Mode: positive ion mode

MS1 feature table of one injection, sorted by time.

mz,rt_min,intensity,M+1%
149.128,5.35,9.5e0,-
163.098,5.35,6.1e0,-
155.979,5.36,4.1e0,-
625.184,5.37,8.1e0,-
143.960,5.38,8.1e0,-
127.969,5.39,3.0e0,-
145.937,5.39,1.5e1,-
112.016,5.40,2.9e1,14
111.519,5.40,6.1e0,-
158.002,5.41,2.2e1,-
112.959,5.41,1.4e1,-
128.956,5.42,4.1e1,-
111.984,5.42,1.9e1,-
115.968,5.42,1.8e1,-
110.016,5.45,1.6e1,-
660.213,5.45,2.4e1,-
140.998,5.45,6.7e0,-
661.200,5.46,9.1e0,-
141.957,5.48,3.7e1,-
130.010,5.48,1.2e1,-
112.517,5.48,7.3e0,-
115.964,5.49,1.8e1,-
145.930,5.49,1.1e1,-
110.021,5.53,1.8e1,-
671.207,5.54,2.7e1,-
641.207,5.54,9.1e0,-
716.207,5.55,7.1e0,-
158.005,5.56,2.1e1,-
317.247,5.56,2.1e1,-
802.224,5.56,1.6e1,-
171.148,5.56,4.1e0,-
159.963,5.59,1.4e1,-
112.958,5.59,1.2e1,-
111.983,5.61,1.7e1,-
113.015,5.61,5.1e0,-
171.995,5.62,1.2e1,-
114.977,5.62,1.0e1,-
111.518,5.62,6.1e0,-
169.974,5.63,1.6e1,-
144.987,5.63,3.0e0,-
149.958,5.64,6.1e0,-
143.962,5.66,1.0e1,-
509.100,5.66,6.1e0,-
437.152,5.67,3.7e1,-
419.155,5.67,2.2e1,-
236.937,5.67,1.0e1,-
102.030,5.67,5.1e0,-
141.964,5.68,3.4e1,-
112.963,5.68,8.1e0,-
163.095,5.69,3.0e0,-
741.207,5.70,1.6e1,-
125.974,5.71,4.7e0,-
141.960,5.72,3.9e1,-
493.126,5.72,2.9e1,-
114.073,5.72,3.0e0,-
111.986,5.73,2.4e1,-
772.218,5.73,2.2e1,-
169.978,5.73,1.8e1,-
112.957,5.73,1.2e1,-
117.966,5.74,7.2e0,-
110.016,5.75,1.6e1,-
309.240,5.76,5.1e0,-
149.954,5.78,9.1e0,-
158.007,5.78,1.7e1,-
130.011,5.78,9.4e0,-
102.015,5.79,1.3e1,-
497.217,5.79,8.1e0,-
158.004,5.80,2.1e1,-
581.135,5.80,1.6e1,-
112.016,5.81,2.1e1,-
139.988,5.81,8.5e0,-
468.233,5.82,3.8e1,-
143.959,5.83,1.2e1,-
114.973,5.83,1.3e1,-
469.218,5.83,9.7e0,-
140.996,5.84,6.1e0,-
102.009,5.84,5.9e0,-
411.030,5.85,9.1e0,-
184.983,5.85,6.1e0,-
100.510,5.86,1.5e1,-
306.005,5.86,6.1e0,-
149.953,5.87,6.1e0,-
776.175,5.88,8.1e0,-
137.963,5.88,5.1e0,-
329.981,5.89,3.3e1,-
115.966,5.89,1.7e1,-
831.217,5.89,1.5e1,-
130.010,5.89,1.0e1,-
171.153,5.89,8.1e0,-
237.959,5.90,4.2e1,-
141.963,5.93,3.2e1,-
1486.082,5.95,5.1e0,-
156.962,5.96,8.1e0,-
275.891,5.99,9.1e0,-
199.988,6.00,5.1e0,-
112.015,6.00,2.6e1,-
158.006,6.01,2.1e1,-
145.929,6.02,1.1e1,-
130.012,6.02,1.0e1,-
114.972,6.03,1.9e1,-
159.966,6.03,1.2e1,-
1048.466,6.03,1.1e1,-
111.521,6.05,9.1e0,-
660.203,6.06,2.5e1,-
100.509,6.06,1.9e1,-
776.199,6.06,1.2e1,-
156.968,6.08,1.1e1,-
102.034,6.08,5.4e0,-
719.240,6.09,5.1e0,-
112.957,6.10,1.1e1,-
149.954,6.10,8.6e0,-
630.138,6.11,8.1e0,-
154.989,6.12,1.6e1,-
143.963,6.13,1.0e1,-
154.996,6.17,1.7e1,-
114.083,6.17,3.8e0,-
171.997,6.18,1.5e1,-
112.962,6.18,1.3e1,-
177.052,6.18,4.1e0,-
111.518,6.19,8.1e0,-
102.026,6.19,7.8e0,-
1048.357,6.19,6.5e0,-
111.984,6.21,2.3e1,-
158.005,6.21,2.1e1,-
258.886,6.22,6.1e0,-
102.014,6.22,1.4e1,-
557.162,6.23,4.0e1,-
130.008,6.27,9.1e0,-
102.021,6.27,6.1e0,-
100.510,6.30,1.8e1,-
303.893,6.30,9.7e0,-
197.155,6.31,1.9e1,-
161.136,6.31,1.4e1,-
493.145,6.31,6.1e0,-
179.149,6.32,3.4e1,-
613.164,6.32,1.7e1,-
481.321,6.33,2.3e1,-
114.972,6.33,1.1e1,-
143.956,6.33,8.6e0,-
110.019,6.35,1.8e1,-
184.987,6.37,9.2e0,-
600.334,6.38,1.5e1,-
111.520,6.38,7.1e0,-
458.113,6.38,6.1e0,-
825.300,6.38,1.9e1,-
845.199,6.38,8.1e0,-
832.162,6.39,2.0e1,-
417.074,6.39,1.7e1,-
778.246,6.40,4.1e1,-
130.012,6.40,1.3e1,-
809.303,6.40,4.1e0,-
547.286,6.41,3.0e1,-
112.019,6.41,2.7e1,-
159.965,6.42,1.2e1,-
100.007,6.43,5.1e0,-
117.958,6.43,4.1e0,-
112.016,6.44,2.9e1,-
145.932,6.44,1.8e1,-
102.015,6.44,8.1e0,-
729.200,6.45,3.7e1,-
115.966,6.46,1.4e1,-
117.935,6.46,1.0e1,-
419.098,6.47,3.9e1,-
156.970,6.47,1.5e1,-
166.086,6.47,1.3e1,-
140.989,6.49,8.9e0,-
1704.803,6.49,3.2e0,-
141.962,6.49,4.2e1,-
113.011,6.50,5.1e0,-
894.158,6.50,4.1e0,-
230.884,6.50,3.0e0,-
115.964,6.51,1.3e1,-
111.983,6.52,1.9e1,-
143.968,6.52,9.5e0,-
110.517,6.52,5.1e0,-
142.962,6.53,5.1e0,-
111.522,6.54,1.3e1,-
153.014,6.54,3.5e0,-
167.981,6.55,4.1e0,-
158.005,6.55,1.6e1,-
112.018,6.56,2.7e1,-
111.988,6.57,2.6e1,-
101.005,6.57,3.0e0,-
155.989,6.57,3.0e0,-
143.041,6.58,6.1e0,-
114.974,6.59,1.1e1,-
149.956,6.60,8.1e0,-
139.988,6.60,1.3e1,-
149.048,6.61,5.1e0,-
550.299,6.62,8.1e0,-
114.963,6.62,8.1e0,-
825.310,6.62,3.0e0,-
140.960,6.63,5.1e0,-
141.959,6.64,3.9e1,-
112.015,6.64,3.1e1,-
493.153,6.64,5.1e0,-
731.191,6.64,3.0e0,-
258.890,6.65,1.2e1,-
102.088,6.65,4.6e0,-
139.021,6.66,4.1e0,-
